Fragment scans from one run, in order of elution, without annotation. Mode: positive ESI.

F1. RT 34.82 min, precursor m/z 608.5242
strong (>30%): 209.118 563.485 237.116 507.378 283.252
medium (5-30%): 563.455 237.101 507.421 293.174 153.056

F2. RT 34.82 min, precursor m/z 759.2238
strong (>30%): 759.225 281.053 282.054 342.018
medium (5-30%): 504.115 429.090 430.093 341.018 148.066 503.116 356.067 147.062 504.136 207.035 221.082 208.023
weak (<5%): 356.079 355.071 147.073 326.980 266.992 416.034

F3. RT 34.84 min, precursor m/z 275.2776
strong (>30%): 275.275 202.045
medium (5-30%): 201.046 257.263 213.244 106.084
weak (<5%): 70.064 57.078

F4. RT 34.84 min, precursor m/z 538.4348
strong (>30%): 283.263 505.096
medium (5-30%): 281.047 283.039 521.412 283.056 147.068 267.018 328.969 417.023 148.065 282.055 521.149 327.960 341.021 281.073 416.048 265.010
weak (<5%): 177.108 209.019 417.045 326.967

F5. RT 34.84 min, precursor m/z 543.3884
strong (>30%): 543.388
medium (5-30%): 541.664

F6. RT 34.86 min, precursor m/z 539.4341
strong (>30%): 283.050 282.041 284.049 506.109 284.265 284.278
medium (5-30%): 328.972 281.055 283.266 281.037 147.067 284.251 522.138
weak (<5%): 74.048

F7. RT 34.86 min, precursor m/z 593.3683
strong (>30%): 593.373
medium (5-30%): 310.317 355.067 310.296 327.332
weak (<5%): 309.335 463.274 463.342 447.295

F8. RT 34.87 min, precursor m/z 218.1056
strong (>30%): 200.128
medium (5-30%): 84.082 70.069 128.104 156.103 182.117 128.059
weak (<5%): 144.079 152.104 130.066 128.071 56.051 55.058

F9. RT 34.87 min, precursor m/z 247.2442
strong (>30%): 124.089
medium (5-30%): 148.085 247.246 66.037
weak (<5%): 219.175 201.051

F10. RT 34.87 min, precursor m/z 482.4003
strong (>30%): 465.399 464.392 283.178 148.116 138.083 81.070
medium (5-30%): 124.081

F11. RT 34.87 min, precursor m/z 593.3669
strong (>30%): 593.367
medium (5-30%): 310.308 463.319 309.327 327.335

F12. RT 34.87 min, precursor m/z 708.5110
strong (>30%): 663.466 708.508 495.267
medium (5-30%): 495.246 551.308 383.148 439.210 607.410 439.192 327.099 607.364
weak (<5%): 663.419 551.346

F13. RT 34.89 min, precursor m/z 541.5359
strong (>30%): 541.537
medium (5-30%): 256.265 257.266 311.291 312.287 283.251 312.304 311.305
weak (<5%): 256.248 102.096 312.271 312.319 88.076 88.082 284.278

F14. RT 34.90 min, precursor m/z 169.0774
strong (>30%): 169.075
medium (5-30%): 140.050 115.055 167.072 123.070 89.035
weak (<5%): 65.042

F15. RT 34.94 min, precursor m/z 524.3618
strong (>30%): 524.356
medium (5-30%): 89.061 296.298

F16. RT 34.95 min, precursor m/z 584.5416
strong (>30%): 584.545
medium (5-30%): 300.267
weak (<5%): 311.296 371.221 328.294 71.085 133.080

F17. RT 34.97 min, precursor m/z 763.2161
strong (>30%): 147.066

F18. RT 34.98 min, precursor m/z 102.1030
strong (>30%): 58.067
medium (5-30%): 74.096 72.080

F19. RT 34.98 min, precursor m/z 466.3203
strong (>30%): 466.520 466.308
medium (5-30%): 466.338 466.543
weak (<5%): 466.567

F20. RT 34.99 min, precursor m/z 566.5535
strong (>30%): 566.559 284.295
medium (5-30%): 309.264

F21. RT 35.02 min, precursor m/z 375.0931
strong (>30%): 301.092 102.125

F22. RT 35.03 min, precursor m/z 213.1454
strong (>30%): 196.086 211.099
medium (5-30%): 197.096 179.060 168.064 169.072 194.077 195.087 184.081 183.072
weak (<5%): 181.074 158.072 210.093 167.059 152.051 145.070

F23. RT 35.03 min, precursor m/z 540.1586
strong (>30%): 256.263 283.263 284.294 311.303
medium (5-30%): 311.284 283.053 102.089 282.055 329.971 302.313 70.068 274.279
weak (<5%): 284.048 284.264

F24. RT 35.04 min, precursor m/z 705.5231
strong (>30%): 705.524
medium (5-30%): 705.473 705.545 705.386
weak (<5%): 705.348 705.568 705.599

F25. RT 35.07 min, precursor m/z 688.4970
strong (>30%): 688.506 433.070
medium (5-30%): 356.066 343.022 225.065 133.079 343.013 524.480 341.012 283.048 344.013 432.083 431.092 343.041 147.071 71.091
weak (<5%): 73.048 403.975 341.036

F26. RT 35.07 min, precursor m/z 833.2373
strong (>30%): 833.250
medium (5-30%): 415.017 281.051 341.021 355.057 355.072
weak (<5%): 147.066

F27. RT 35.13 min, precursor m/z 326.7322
strong (>30%): 98.986 215.027 152.065
medium (5-30%): 174.992 151.054 153.076 80.947 152.057
weak (<5%): 80.972

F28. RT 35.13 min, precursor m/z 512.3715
strong (>30%): 256.263 283.263 512.365
medium (5-30%): 283.237
weak (<5%): 135.120

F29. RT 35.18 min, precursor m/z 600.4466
strong (>30%): 256.822 256.811
medium (5-30%): 82.944

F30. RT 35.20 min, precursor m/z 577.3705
strong (>30%): 95.087

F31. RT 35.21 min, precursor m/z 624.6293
strong (>30%): 624.625
medium (5-30%): 340.350 311.290
weak (<5%): 80.951 311.312

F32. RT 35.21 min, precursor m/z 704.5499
strong (>30%): 430.698 372.750 448.318
medium (5-30%): 447.318 426.316

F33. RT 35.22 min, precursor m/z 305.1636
strong (>30%): 212.243 92.060 91.055
medium (5-30%): 58.068 213.236

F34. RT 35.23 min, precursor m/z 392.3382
strong (>30%): 149.023 150.023
medium (5-30%): 121.028
weak (<5%): 71.088

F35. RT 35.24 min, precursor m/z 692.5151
strong (>30%): 692.512
medium (5-30%): 692.582 692.464 692.374
weak (<5%): 692.411 692.554

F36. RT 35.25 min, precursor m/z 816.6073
strong (>30%): 816.609 283.259
weak (<5%): 297.282

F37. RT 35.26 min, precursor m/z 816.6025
strong (>30%): 283.264
medium (5-30%): 469.350 162.055 297.254 59.049

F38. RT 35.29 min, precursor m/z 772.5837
strong (>30%): 772.576 283.261
weak (<5%): 283.240

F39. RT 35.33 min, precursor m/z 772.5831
strong (>30%): 283.258 772.591
medium (5-30%): 281.053 147.105 666.501
weak (<5%): 369.134

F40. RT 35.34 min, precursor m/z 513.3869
strong (>30%): 257.262 256.280
medium (5-30%): 95.088 83.085

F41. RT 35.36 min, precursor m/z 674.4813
strong (>30%): 639.463 383.196 401.218 639.425 227.129 213.115 483.373
medium (5-30%): 254.828 171.111 560.475 137.067 157.083

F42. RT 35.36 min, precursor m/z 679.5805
strong (>30%): 491.318 423.191 397.343
medium (5-30%): 505.344 423.217 87.043

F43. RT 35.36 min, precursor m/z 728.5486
strong (>30%): 283.260
medium (5-30%): 413.323 283.280 283.237 537.503

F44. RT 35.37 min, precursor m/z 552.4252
strong (>30%): 552.425 552.506 552.649 552.448
medium (5-30%): 552.363 551.613 551.659 552.297 552.342

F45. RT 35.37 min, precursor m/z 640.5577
strong (>30%): 640.558
medium (5-30%): 282.255 256.266 283.261
weak (<5%): 372.274

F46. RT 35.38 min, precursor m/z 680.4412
strong (>30%): 680.451
medium (5-30%): 383.132
weak (<5%): 663.465 439.208

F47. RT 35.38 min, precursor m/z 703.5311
strong (>30%): 703.557 703.515
medium (5-30%): 703.435 703.484 703.604
weak (<5%): 703.468

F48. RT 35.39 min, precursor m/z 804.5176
strong (>30%): 538.254 804.519 418.239 271.998 647.552
medium (5-30%): 341.292 538.275 272.008

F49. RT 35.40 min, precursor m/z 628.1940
strong (>30%): 355.070 371.101 267.001
medium (5-30%): 281.052 207.031 429.087 223.065 341.020 445.126 297.078 73.048
weak (<5%): 250.963 341.009 147.070 268.979 516.236 445.094 265.018 149.039

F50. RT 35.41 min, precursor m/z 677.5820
strong (>30%): 677.581
medium (5-30%): 377.314 395.320 659.546 115.086
weak (<5%): 378.313 359.316 659.590 397.336 413.326 70.068 659.558 263.234 262.252 378.278 80.948

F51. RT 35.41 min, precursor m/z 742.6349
strong (>30%): 441.334 707.596
medium (5-30%): 607.562 341.301 157.066 725.586
weak (<5%): 725.653 95.090 267.265 101.040 439.949

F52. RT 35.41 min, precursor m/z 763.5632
strong (>30%): 763.560
weak (<5%): 695.546

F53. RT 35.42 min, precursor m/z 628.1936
strong (>30%): 355.067 371.104 267.000 281.053
medium (5-30%): 223.067 341.022 207.033 445.114 445.134 297.082 73.052 429.073 429.097 516.249 324.982
weak (<5%): 248.997 481.443 250.958 265.014 149.045 404.117

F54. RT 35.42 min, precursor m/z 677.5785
strong (>30%): 677.580
medium (5-30%): 377.313 395.328
weak (<5%): 115.086 659.559 659.587 359.301 95.081 378.308 70.068 397.355 359.330 378.286 377.350

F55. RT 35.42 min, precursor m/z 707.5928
strong (>30%): 196.860

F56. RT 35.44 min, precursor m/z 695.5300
strong (>30%): 695.534 413.272
weak (<5%): 312.301 439.282

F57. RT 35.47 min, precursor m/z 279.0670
strong (>30%): 149.023 201.045
medium (5-30%): 121.028 173.053 171.033
weak (<5%): 77.041 93.035 65.041 183.032 57.072

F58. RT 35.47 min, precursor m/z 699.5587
strong (>30%): 699.553
medium (5-30%): 399.306 551.504
weak (<5%): 585.467 137.065 137.077

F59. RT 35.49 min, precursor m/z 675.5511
strong (>30%): 675.543
medium (5-30%): 258.815

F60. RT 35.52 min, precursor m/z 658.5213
strong (>30%): 497.386 658.519
medium (5-30%): 57.069 459.286
weak (<5%): 227.194

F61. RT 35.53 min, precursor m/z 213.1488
strong (>30%): 196.085 211.095 197.093
medium (5-30%): 169.071 195.083 157.074 194.079 145.080 156.065
weak (<5%): 184.084 169.080 168.073 152.055 143.067 152.046

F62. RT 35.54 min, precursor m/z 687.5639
strong (>30%): 687.572 524.476 207.040 342.029
medium (5-30%): 431.098 268.008 221.083 343.002 432.088 430.089 343.022 344.004 327.987 538.485
weak (<5%): 441.304

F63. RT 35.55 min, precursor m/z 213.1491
strong (>30%): 196.088 197.094 211.097
medium (5-30%): 168.071 179.061 194.074 195.082 152.049 145.073 140.049
weak (<5%): 185.106 178.055 180.064 167.053 93.068

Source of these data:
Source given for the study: vinegar
Instrument: Agilent 5977B,  TripleTOF5600
Sample: material: commercial vinegar
Data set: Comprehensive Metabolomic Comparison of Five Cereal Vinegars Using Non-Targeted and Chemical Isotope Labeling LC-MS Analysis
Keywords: GC-MS, LC-MS
